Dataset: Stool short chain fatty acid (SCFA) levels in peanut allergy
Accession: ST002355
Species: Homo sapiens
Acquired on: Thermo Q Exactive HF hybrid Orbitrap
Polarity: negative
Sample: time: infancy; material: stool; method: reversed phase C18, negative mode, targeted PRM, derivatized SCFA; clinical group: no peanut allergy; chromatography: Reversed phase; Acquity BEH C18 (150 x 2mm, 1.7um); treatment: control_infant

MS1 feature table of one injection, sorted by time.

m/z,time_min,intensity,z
171.1022,4.02,2.1e4,-
163.0394,4.02,1.7e4,-
191.1074,4.02,1.1e4,-
206.0571,4.02,6.4e3,-
208.0726,4.02,2.7e4,-
244.1545,4.02,2.4e4,-
236.1042,4.02,2.4e4,-
269.2128,4.02,1.6e4,-
164.0347,4.02,1.3e4,-
207.0509,4.02,1.2e4,-
255.2334,4.02,8.3e3,-
271.2285,4.03,1.0e4,-
209.0665,4.04,2.0e4,-
159.8862,4.04,1.8e4,-
160.8921,4.05,2.5e4,-
437.8144,4.05,2.3e4,-
158.8924,4.05,1.6e4,-
388.8011,4.05,1.6e4,-
279.8616,4.05,1.3e4,-
262.8591,4.05,1.2e4,-
389.8603,4.05,9.9e3,-
455.7877,4.06,2.7e4,-
294.8311,4.06,2.7e4,-
349.8679,4.06,2.6e4,-
219.9501,4.06,2.6e4,-
312.8600,4.06,2.4e4,-
194.9055,4.06,2.4e4,-
388.8426,4.06,2.4e4,-
397.8266,4.06,2.3e4,-
223.9019,4.06,2.3e4,-
278.8537,4.06,2.3e4,-
258.8571,4.06,2.3e4,-
299.8283,4.06,2.1e4,-
268.8689,4.06,2.1e4,-
288.8593,4.06,2.1e4,-
150.9337,4.06,2.1e4,-
233.8563,4.06,2.1e4,-
482.8127,4.06,2.0e4,-
171.9312,4.06,2.0e4,-
498.7848,4.06,2.0e4,-
